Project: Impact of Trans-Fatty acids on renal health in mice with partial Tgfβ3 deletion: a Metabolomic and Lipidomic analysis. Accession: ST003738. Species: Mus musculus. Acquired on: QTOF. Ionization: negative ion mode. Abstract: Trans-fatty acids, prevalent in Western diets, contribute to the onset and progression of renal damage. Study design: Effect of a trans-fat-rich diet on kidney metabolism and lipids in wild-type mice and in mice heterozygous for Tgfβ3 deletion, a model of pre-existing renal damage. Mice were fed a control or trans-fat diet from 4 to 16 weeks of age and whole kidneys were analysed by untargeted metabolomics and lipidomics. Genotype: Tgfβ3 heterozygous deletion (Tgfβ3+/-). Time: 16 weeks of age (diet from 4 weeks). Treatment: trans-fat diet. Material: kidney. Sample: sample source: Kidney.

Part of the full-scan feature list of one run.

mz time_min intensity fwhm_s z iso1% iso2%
998.565 15.53 1.0e3 37 1 77 -
888.469 15.55 1.2e3 12 - - -
965.487 15.58 1.6e3 20 - - -
864.511 15.60 2.4e3 21 - - -
225.007 15.60 1.5e3 28 - - -
949.508 15.60 1.0e3 14 - - -
881.521 15.60 9.9e2 15 - - -
727.458 15.62 2.3e3 26 1 49 -
964.483 15.63 2.6e3 20 - - -
914.532 15.63 2.2e3 17 1 47 -
736.354 15.63 1.5e3 25 1 49 75
824.498 15.63 1.2e3 22 1 68 -
887.476 15.63 1.0e3 14 - - -
920.478 15.63 1.0e3 13 - - -
988.692 15.65 2.8e3 14 1 61 -
953.475 15.65 1.8e3 19 1 81 -
916.467 15.65 1.7e3 22 1 61 -
880.518 15.65 1.6e3 18 - - -
303.233 15.65 1.6e3 16 - - -
269.131 15.65 1.5e3 216 - - -
241.058 15.65 1.5e3 235 - - -
886.497 15.65 1.5e3 9 - - -
1047.437 15.65 1.4e3 22 - - -
928.516 15.65 1.3e3 24 - - -
943.488 15.65 1.3e3 20 1 59 -
988.930 15.65 9.6e2 234 - - -
1093.439 15.65 9.1e2 28 1 80 -
866.465 15.67 2.3e3 18 1 57 44
756.411 15.67 1.9e3 23 1 50 -
898.489 15.67 1.7e3 23 - - -
1038.486 15.67 1.6e3 24 - - -
948.509 15.67 1.5e3 20 - - -
865.514 15.67 1.4e3 19 - - -
1032.471 15.67 1.4e3 23 1 57 -
851.514 15.67 1.2e3 20 - - -
966.486 15.67 9.4e2 10 - - -
746.382 15.68 2.6e3 26 - - -
1048.442 15.68 1.9e3 24 1 58 47
929.510 15.68 1.5e3 17 1 61 -
1025.452 15.70 1.4e3 23 1 79 -
150.009 15.70 1.3e3 138 - - -
1116.429 15.70 1.2e3 27 1 50 -
947.579 15.70 9.9e2 29 - - -
297.047 15.72 1.9e3 100 - - -
701.459 15.73 1.8e3 21 1 41 -
732.403 15.73 9.4e2 19 - - -
748.382 15.75 1.1e3 26 - - -
1023.441 15.75 1.1e3 49 - - -
777.473 15.77 2.8e3 23 1 46 -
786.369 15.77 1.6e3 29 - - -
798.537 15.77 1.2e3 49 - - -
737.531 15.77 9.2e2 18 - - -
788.368 15.78 1.0e3 25 - - -
806.427 15.80 1.9e3 23 1 55 -
747.385 15.80 1.2e3 27 - - -
798.398 15.80 1.1e3 25 - - -
902.599 15.80 1.1e3 25 - - -
736.529 15.82 2.0e3 21 - - -
761.577 15.82 1.9e3 12 - - -
751.473 15.82 1.8e3 23 1 48 -
313.078 15.82 1.7e3 245 - - -
110.982 15.82 1.3e3 63 - - -
1007.537 15.82 1.2e3 44 - - -
976.518 15.82 1.0e3 38 - - -
856.512 15.82 9.2e2 21 - - -
900.501 15.83 2.8e3 55 - - -
968.487 15.83 1.3e3 51 - - -
972.544 15.83 1.1e3 32 - - -
796.397 15.85 2.5e3 26 - - -
910.456 15.85 1.7e3 48 - - -
795.564 15.85 1.1e3 39 - - -
1035.546 15.85 1.0e3 11 - - -
792.447 15.85 9.2e2 20 - - -
1024.443 15.85 9.0e2 44 - - -
827.628 15.88 3.0e3 34 1 53 -
990.564 15.88 2.5e3 30 1 55 -
956.456 15.88 1.2e3 46 - - -
820.561 15.88 1.2e3 53 - - -
850.953 15.88 1.0e3 198 - - -
909.452 15.88 9.4e2 32 - - -
966.562 15.90 2.2e3 44 - - -
797.401 15.90 1.2e3 32 - - -
1031.535 15.92 1.3e3 32 1 63 -
198.966 15.92 9.2e2 34 - - -
688.950 15.92 9.1e2 70 - - -
142.992 15.92 9.0e2 31 - - -
636.557 15.93 2.2e3 15 1 54 -
809.609 15.93 2.0e3 49 - - -
901.504 15.93 1.5e3 50 - - -
771.568 15.93 9.9e2 36 - - -
911.562 15.95 2.0e3 20 1 66 -
967.560 15.95 1.3e3 64 - - -
295.992 15.95 9.6e2 36 - - -
950.945 15.97 8.8e2 62 - - -
900.576 15.98 1.6e3 40 - - -
980.129 15.98 1.1e3 123 - - -
248.965 15.98 1.0e3 21 - - -
150.962 15.98 9.3e2 26 - - -
218.985 15.98 9.1e2 8 - - -
830.492 15.98 9.1e2 17 - - -
